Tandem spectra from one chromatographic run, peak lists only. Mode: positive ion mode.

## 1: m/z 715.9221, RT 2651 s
{"data": [[510.921,100],[426.734,73],[468.970,68],[384.785,66],[606.043,44],[483.927,40],[578.921,40],[542.921,39],[514.842,36],[400.771,18],[564.924,18],[592.034,17],[563.946,15],[356.993,15],[442.008,15],[399.716,13],[521.965,12],[536.843,12],[472.554,10],[427.300,10],[400.171,9],[549.915,9],[515.946,8],[425.951,8],[383.864,7],[515.572,7],[469.465,7],[495.582,7]]}

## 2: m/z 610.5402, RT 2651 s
{"data": [[355.082,100],[285.033,30],[239.030,25],[299.117,17],[313.310,17],[221.076,16],[72.919,16],[575.598,14],[339.301,11],[337.263,11],[510.866,9],[356.734,8],[483.469,7],[542.744,7],[468.949,7],[373.113,7],[415.193,6],[592.797,6],[426.738,6],[281.060,6],[426.350,6],[221.833,6],[166.923,5],[522.318,5],[311.147,5],[121.871,5],[268.922,5],[514.933,4]]}

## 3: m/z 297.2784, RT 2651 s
{"data": [[227.034,100],[57.001,39],[225.039,32],[54.963,32],[226.057,28],[91.023,27],[282.900,26],[73.030,25],[69.079,22],[228.953,18],[280.938,17],[71.074,16],[83.086,15],[97.063,13],[92.998,13],[85.083,11],[279.086,10],[111.122,10],[121.059,9],[181.082,9],[148.939,9],[125.064,8],[123.134,8],[199.066,8],[266.855,7],[133.162,7],[135.118,7],[109.064,7]]}

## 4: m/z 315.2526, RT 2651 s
{"data": [[215.988,100],[56.955,75],[122.124,56],[202.971,47],[140.166,46],[71.058,43],[139.005,41],[81.096,34],[102.036,34],[123.022,32],[148.951,31],[204.115,30],[68.935,27],[54.893,26],[186.118,26],[97.134,25],[150.151,25],[121.159,20],[185.124,20],[257.177,20],[87.969,19],[151.062,19],[167.005,18],[144.058,18],[92.069,17],[260.208,17],[167.939,17],[83.000,16]]}

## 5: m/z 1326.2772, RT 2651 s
{"data": [[369.359,100],[259.062,25],[369.827,23],[135.050,20],[737.099,15],[201.131,12],[673.522,12],[1050.846,12],[674.608,9],[105.042,9],[371.330,9],[150.986,8],[174.078,7],[589.807,7],[468.815,7],[570.482,7],[121.059,7],[158.919,7],[621.971,6],[709.730,6],[1041.057,6],[675.650,6],[243.103,6],[1003.880,5],[305.301,5]]}

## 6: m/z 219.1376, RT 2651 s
{"data": [[100.133,100],[156.024,45],[112.016,30],[174.004,25],[111.149,23],[155.065,15],[44.968,12],[101.075,11],[54.929,11],[83.987,10],[82.940,10],[128.937,9],[55.951,9],[101.978,7],[58.990,6],[200.049,6],[173.091,5],[128.040,5],[109.045,5],[203.084,5],[175.976,5],[159.974,5],[104.966,4]]}

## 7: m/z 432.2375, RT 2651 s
{"data": [[119.128,100],[135.024,26],[281.249,6],[133.042,6],[147.044,6],[361.831,4],[99.001,4]]}

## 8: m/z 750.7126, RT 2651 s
{"data": [[102.138,100],[88.057,67],[100.135,27],[387.274,24],[184.038,16],[361.297,15],[85.063,13],[626.489,13],[703.178,10],[495.055,10],[495.465,9],[82.979,8],[626.826,8],[185.181,8],[609.359,7],[550.928,6],[600.600,6],[147.141,6],[202.900,6],[133.047,5],[187.008,5],[580.744,5],[90.112,5],[81.008,5],[657.580,5],[194.117,5],[494.482,5],[604.525,5]]}

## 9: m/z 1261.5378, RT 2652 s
{"data": [[621.854,100],[512.662,75],[369.205,64],[412.963,53],[620.726,51],[539.968,51],[441.001,48],[538.875,32],[455.829,29],[229.249,26],[576.885,26],[683.073,26],[526.851,25],[497.757,25],[637.272,20],[494.027,19],[535.081,19],[401.813,18],[619.896,18],[624.108,17],[287.276,17],[468.914,17],[670.027,16],[590.023,16],[991.477,16],[539.175,16],[399.803,15],[384.732,14]]}

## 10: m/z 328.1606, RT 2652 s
{"data": [[239.076,100],[220.994,75],[224.925,36],[98.943,17],[90.956,10],[57.050,9],[230.065,6],[233.822,5],[102.106,5],[66.945,5],[123.057,4]]}

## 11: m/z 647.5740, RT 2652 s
{"data": [[279.026,100],[134.909,57],[183.994,57],[587.541,55],[593.910,54],[369.213,44],[538.076,42],[543.100,39],[243.175,38],[494.821,37],[174.971,37],[449.399,36],[265.034,36],[483.808,35],[535.457,33],[252.131,33],[591.468,31],[547.991,30],[95.028,29],[110.923,29],[133.118,28],[567.172,28],[510.873,27],[123.036,27],[143.099,25],[411.989,25],[520.669,24],[148.965,23]]}

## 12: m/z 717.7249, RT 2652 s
{"data": [[513.013,100],[386.758,92],[470.884,81],[428.828,79],[580.985,62],[523.852,52],[184.107,46],[566.851,36],[608.101,35],[544.852,35],[485.725,34],[358.826,30],[516.809,30],[565.895,26],[384.695,20],[400.737,19],[385.856,19],[468.809,18],[444.022,18],[483.753,18],[593.594,18],[427.878,18],[511.949,18],[594.097,18],[402.677,17],[538.885,16],[443.675,16],[607.758,15]]}

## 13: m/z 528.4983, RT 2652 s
{"data": [[184.031,100],[104.073,96],[102.092,80],[511.344,16],[103.138,11],[85.009,5]]}

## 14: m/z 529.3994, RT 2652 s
{"data": [[184.070,100],[511.420,19],[103.050,8],[346.294,5]]}

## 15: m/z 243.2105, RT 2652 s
{"data": [[95.121,100],[147.044,100],[56.991,91],[135.097,64],[187.120,59],[201.112,58],[161.154,57],[113.063,53],[81.099,51],[133.110,48],[215.122,47],[123.111,46],[107.091,44],[120.971,44],[149.096,41],[104.910,39],[173.064,38],[109.119,36],[82.975,34],[119.073,32],[159.164,28],[69.083,27],[97.068,26],[155.119,26],[66.954,26],[91.051,26],[145.029,24],[183.131,24]]}

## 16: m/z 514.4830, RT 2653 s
{"data": [[88.107,100],[357.039,13],[426.797,11],[100.056,9]]}

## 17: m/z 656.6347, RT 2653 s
{"data": [[369.379,100],[147.140,17],[175.198,15],[97.135,13],[439.380,10],[149.197,8],[161.050,7],[83.100,7],[556.942,7],[67.009,7],[134.864,6],[505.887,6],[383.104,6],[203.094,6],[532.739,6],[467.895,5],[233.152,5],[95.008,5],[369.852,5],[472.900,5],[243.155,5],[123.096,4],[411.307,4],[523.701,4]]}

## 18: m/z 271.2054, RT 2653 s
{"data": [[142.023,100],[229.054,81],[56.967,71],[88.082,63],[109.088,53],[253.156,49],[81.036,45],[98.997,43],[69.015,43],[130.062,43],[135.136,39],[197.067,38],[123.041,38],[169.169,37],[54.891,34],[147.004,32],[71.007,32],[111.083,32],[211.073,27],[104.952,27],[121.016,26],[159.165,24],[119.064,24],[215.238,24],[201.134,23],[145.070,22],[132.967,22],[161.188,22]]}

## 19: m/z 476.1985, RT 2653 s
{"data": [[142.017,100],[372.085,40],[298.022,29],[301.122,25],[226.993,25],[241.133,21],[223.079,21],[240.081,20],[123.074,18],[202.115,17],[297.068,16],[302.019,16],[149.111,15],[228.024,14],[239.043,13],[223.965,12],[225.020,11],[226.084,10],[325.765,10],[419.334,10],[150.151,9],[166.928,9],[356.009,9],[167.962,9],[242.018,9],[461.189,8],[437.048,8],[296.253,8]]}

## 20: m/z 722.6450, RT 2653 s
{"data": [[73.992,100],[598.553,13],[551.407,12],[146.957,10],[184.138,8],[88.078,7],[659.805,5],[327.978,5]]}

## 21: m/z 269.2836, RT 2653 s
{"data": [[99.004,100],[54.953,32],[57.053,10],[69.057,5],[94.998,5],[81.049,5]]}

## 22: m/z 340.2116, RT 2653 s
{"data": [[57.024,100],[100.111,97],[213.267,75],[249.180,69],[210.129,62],[276.711,59],[267.123,55],[83.039,48],[165.107,47],[149.142,47],[182.069,43],[209.023,40],[192.921,37],[123.000,35],[326.300,33],[69.071,33],[100.945,32],[283.332,28],[109.048,28],[147.087,28],[110.945,26],[96.938,25],[135.161,25],[283.989,24],[221.119,23],[121.125,23],[81.007,23],[137.182,23]]}

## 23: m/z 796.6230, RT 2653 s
{"data": [[184.082,100],[524.481,12],[523.564,10],[538.636,8],[552.606,7],[185.046,7],[146.885,4]]}

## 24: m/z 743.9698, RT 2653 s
{"data": [[538.884,100],[620.874,86],[511.945,59],[454.772,50],[496.864,45],[412.772,41],[469.796,31],[427.841,20],[525.900,19],[578.797,17],[384.681,16],[483.775,16],[399.696,13],[468.892,9],[510.872,9],[426.711,8],[511.543,8],[514.800,6],[495.708,6],[512.725,6],[441.846,6],[356.782,6],[470.854,5],[701.868,5],[539.523,5],[453.765,5],[411.745,4],[554.928,4]]}

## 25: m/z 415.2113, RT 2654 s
{"data": [[119.093,100],[120.058,46],[345.993,10],[111.065,9],[344.972,9],[202.060,9],[91.073,8],[73.032,7],[102.058,6],[71.014,6],[73.986,5],[255.180,5],[122.993,4],[346.350,4],[99.043,4],[81.032,4],[151.168,4]]}

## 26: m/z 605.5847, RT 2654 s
{"data": [[346.356,100],[570.469,90],[299.262,73],[97.082,71],[81.046,69],[83.063,56],[94.962,48],[109.128,47],[265.277,44],[121.136,39],[266.103,28],[67.056,28],[134.950,27],[137.082,23],[563.962,22],[70.918,18],[111.092,17],[521.880,17],[149.021,16],[68.926,16],[402.223,11],[499.914,11],[587.415,11],[429.759,11],[473.336,11],[239.238,10],[237.232,10],[151.103,10]]}

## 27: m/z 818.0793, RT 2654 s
{"data": [[184.021,100],[552.911,73],[526.982,52],[384.771,44],[584.825,34],[483.972,31],[553.292,27],[758.055,26],[396.949,23],[72.975,21],[282.945,21],[468.752,20],[510.848,19],[429.127,19],[579.010,19],[551.833,18],[609.073,18],[426.708,18],[531.912,17],[399.670,16],[525.084,16],[503.059,16],[512.690,16],[735.830,16],[538.127,15],[646.150,15],[387.997,15],[123.143,15]]}

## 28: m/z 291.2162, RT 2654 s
{"data": [[120.989,100],[197.142,53],[56.928,40],[105.063,39],[273.121,35],[123.153,23],[212.988,21],[231.114,19],[81.053,16],[95.080,16],[70.989,15],[109.116,14],[85.064,14],[184.926,14],[217.131,14],[161.054,14],[113.082,14],[151.021,14],[133.061,14],[245.249,13],[135.100,13],[243.286,12],[179.069,12],[175.060,12],[249.192,11],[96.951,10],[101.095,10],[254.986,9]]}

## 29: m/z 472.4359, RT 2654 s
{"data": [[231.141,100],[356.672,86],[384.744,73],[87.968,64],[358.887,56],[73.979,38],[127.129,31],[454.700,25],[345.002,23],[436.385,23],[455.289,22],[388.762,19],[366.202,19],[284.916,18],[104.947,17],[403.713,16],[445.771,16],[131.096,16],[454.267,15],[385.170,15],[382.854,14],[353.368,13],[437.353,13],[183.205,13],[367.838,13],[185.129,13],[402.831,12],[109.121,12]]}

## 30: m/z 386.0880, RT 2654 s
{"data": [[357.790,100],[226.052,56],[225.029,33],[240.024,25],[239.138,19],[74.049,18],[148.994,17],[300.041,16],[222.077,16],[221.172,15],[91.029,12],[73.063,11],[166.998,10],[299.011,8],[150.004,8],[226.977,7],[296.127,7],[168.069,6],[314.044,4]]}

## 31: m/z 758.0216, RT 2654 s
{"data": [[184.061,100],[299.025,38],[359.006,14],[414.982,10],[355.167,9],[100.094,9],[149.054,9],[239.119,8],[340.963,7],[552.845,6],[225.026,5],[167.109,5],[510.961,5],[503.087,4],[428.983,4],[280.998,4],[72.947,4]]}

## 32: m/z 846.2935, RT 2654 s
{"data": [[299.028,100],[224.947,88],[238.907,84],[221.109,78],[239.236,64],[369.263,50],[295.262,42],[148.952,41],[184.079,37],[547.343,30],[286.079,29],[356.665,26],[549.512,25],[166.943,24],[575.845,20],[828.335,19],[573.433,18],[358.892,18],[384.802,17],[354.994,17],[492.811,16],[594.890,15],[313.145,15],[357.045,14],[708.087,14],[588.247,14],[245.201,13],[91.063,13]]}

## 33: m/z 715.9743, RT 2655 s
{"data": [[510.912,100],[384.786,97],[426.780,97],[468.873,76],[578.960,74],[605.957,53],[441.759,44],[542.937,40],[483.903,39],[399.718,32],[591.901,30],[514.994,25],[425.762,23],[564.801,18],[356.930,18],[515.720,17],[563.951,15],[536.935,13],[472.936,12],[526.936,11],[511.538,11],[495.753,10],[371.711,9],[440.895,9],[424.977,7],[549.820,7],[537.764,7],[467.033,7]]}

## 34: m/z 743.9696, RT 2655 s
{"data": [[286.321,100],[622.944,43],[184.049,37],[541.134,36],[88.062,34],[540.812,29],[513.856,27],[498.882,24],[414.799,21],[528.000,14],[471.812,14],[456.826,13],[429.928,12],[456.031,11],[512.755,11],[470.779,10],[539.253,10],[184.978,9],[580.938,9],[486.896,9],[622.581,8],[284.056,8],[472.299,8],[623.512,8],[485.827,8],[593.911,6],[71.090,6],[457.274,5]]}

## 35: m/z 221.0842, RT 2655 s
{"data": [[149.094,100],[72.932,23],[91.027,19],[92.995,10],[177.055,10],[209.033,8],[56.916,6],[75.035,5],[44.927,5],[121.068,5],[181.110,5]]}

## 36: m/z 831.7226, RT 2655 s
{"data": [[151.153,100],[415.388,57],[191.059,37],[205.082,31],[177.170,19],[401.457,16],[400.421,16],[135.075,15],[571.532,12],[572.591,12],[165.058,12],[183.999,9],[219.079,8],[431.401,7],[565.388,6],[175.097,6],[299.123,6],[416.159,5],[301.055,5],[525.514,5],[167.046,4],[648.483,4]]}

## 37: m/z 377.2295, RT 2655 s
{"data": [[336.207,100],[102.078,89],[335.099,18],[359.969,8],[105.136,8],[56.951,7],[179.103,6],[89.074,6],[251.318,5],[70.977,5],[185.094,5],[88.054,5],[245.983,5],[289.754,5],[334.738,5],[86.944,4],[300.198,4]]}

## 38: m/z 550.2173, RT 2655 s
{"data": [[384.735,100],[426.820,72],[468.928,53],[356.814,33],[510.901,21],[240.078,8],[221.145,8],[223.074,8],[383.719,8],[239.039,7],[225.134,7],[222.070,6],[227.004,6],[299.993,5],[372.148,5],[297.089,4],[167.005,4],[355.864,4]]}

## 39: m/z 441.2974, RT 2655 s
{"data": [[99.070,100],[352.080,43],[181.172,4],[159.002,4]]}

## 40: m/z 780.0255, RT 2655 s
{"data": [[719.870,100],[518.916,67],[515.121,61],[514.807,60],[610.007,59],[597.474,57],[582.838,56],[388.689,52],[583.183,43],[487.946,38],[429.886,37],[445.718,36],[546.822,36],[473.088,35],[519.703,32],[556.982,31],[570.028,31],[404.839,30],[595.917,30],[487.247,30],[581.064,29],[430.962,29],[736.737,27],[499.833,27],[627.857,25],[102.139,24],[512.023,23],[357.235,23]]}

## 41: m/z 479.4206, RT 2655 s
{"data": [[142.095,100],[88.062,33],[167.039,12],[240.046,12],[299.938,11],[225.109,10],[148.979,10],[372.276,7],[242.157,7],[241.046,7],[226.953,7],[89.035,7],[302.182,7],[238.991,7],[301.068,6],[223.141,6],[226.240,6],[371.963,6],[202.135,6],[367.337,5],[228.128,5],[168.025,5],[419.402,5],[120.982,5],[150.933,5],[297.749,5],[301.783,5],[229.060,5]]}

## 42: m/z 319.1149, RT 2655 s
{"data": [[98.967,100],[112.936,30],[54.965,30],[121.163,29],[224.970,26],[308.801,22],[81.003,22],[150.881,22],[56.982,20],[71.028,18],[95.106,17],[230.968,16],[259.253,14],[74.998,14],[217.260,13],[201.155,12],[148.986,11],[300.926,10],[109.050,10],[123.042,10],[68.988,10],[159.156,9],[283.191,9],[88.998,9],[301.292,9],[133.116,8],[227.185,8],[83.035,8]]}

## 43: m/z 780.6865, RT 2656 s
{"data": [[597.502,100],[184.031,81],[721.550,60],[146.912,41],[575.481,37],[142.118,24],[86.117,13],[722.145,5]]}

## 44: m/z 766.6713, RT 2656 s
{"data": [[184.039,100],[142.026,29],[264.282,12],[86.066,9],[495.429,7],[521.479,6],[185.042,5],[625.726,5],[339.226,4],[71.029,4]]}

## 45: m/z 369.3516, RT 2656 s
{"data": [[129.073,100],[111.086,84],[147.086,47],[285.047,45],[101.097,43],[73.021,33],[357.677,31],[91.068,29],[57.056,16],[149.007,15],[355.026,14],[301.069,12],[268.935,10],[167.051,9],[83.010,8],[148.107,8],[150.953,7],[162.168,6],[299.081,5],[136.117,5],[150.077,5],[54.962,5],[135.108,5],[163.111,4]]}

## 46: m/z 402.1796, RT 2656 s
{"data": [[99.091,100],[100.063,43],[226.073,30],[224.972,24],[296.101,22],[240.110,19],[239.117,16],[299.949,14],[222.007,14],[170.997,12],[314.193,12],[221.073,12],[149.051,8],[185.037,7],[128.972,7],[167.108,6],[295.143,6],[54.982,5],[228.033,5],[150.019,5],[299.114,5],[270.177,4]]}

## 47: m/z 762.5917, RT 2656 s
{"data": [[184.088,100],[185.021,24],[186.077,10],[86.053,5]]}

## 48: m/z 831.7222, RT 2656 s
{"data": [[400.375,100],[571.631,53],[135.003,40],[175.000,35],[570.597,33],[299.088,32],[564.477,21],[524.495,17],[647.509,16],[301.206,14],[523.486,13],[551.429,12],[183.901,10],[300.036,9],[298.024,8],[204.882,8],[771.678,7],[151.069,7],[339.176,7],[549.343,6],[184.203,6],[550.485,5],[95.073,5],[357.191,5],[147.078,4],[205.201,4],[166.975,4]]}

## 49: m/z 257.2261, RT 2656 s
{"data": [[56.904,100],[147.015,65],[142.071,58],[81.062,51],[109.090,45],[201.194,42],[121.075,40],[54.907,39],[69.061,36],[71.104,36],[160.949,36],[97.009,33],[104.998,32],[175.022,30],[183.176,29],[66.977,29],[238.984,27],[163.109,25],[103.023,25],[98.928,23],[83.023,22],[143.158,21],[148.975,21],[108.128,21],[145.136,19],[93.100,19],[173.029,18],[185.051,17]]}

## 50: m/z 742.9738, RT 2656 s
{"data": [[619.908,100],[537.926,93],[510.777,58],[495.829,46],[411.799,39],[453.746,25],[511.165,20],[383.799,19],[525.032,18],[184.117,12],[425.859,12],[468.819,12],[482.830,10],[509.612,10],[398.669,10],[577.628,9],[426.463,8],[454.132,8],[399.872,7],[427.334,7],[468.463,7],[577.971,7],[496.260,6],[355.716,6],[426.829,6],[619.192,6],[467.725,5],[576.828,5]]}

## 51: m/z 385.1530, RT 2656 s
{"data": [[227.006,100],[225.090,43],[300.975,40],[223.085,35],[241.129,35],[148.997,34],[297.051,33],[298.978,32],[358.926,32],[225.965,29],[166.952,24],[297.886,23],[246.009,23],[91.103,22],[238.872,21],[72.937,18],[300.023,17],[74.006,16],[173.993,15],[239.267,13],[221.233,13],[92.891,13],[229.020,13],[222.213,12],[331.155,12],[161.930,11],[240.093,10],[98.972,10]]}

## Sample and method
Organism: Homo sapiens
MS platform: Orbitrap Eclipse
Sample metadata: method: MS/MS in quadrupole linear ion trap; material: plasma (NIST SRM 1950 reference material)
Study: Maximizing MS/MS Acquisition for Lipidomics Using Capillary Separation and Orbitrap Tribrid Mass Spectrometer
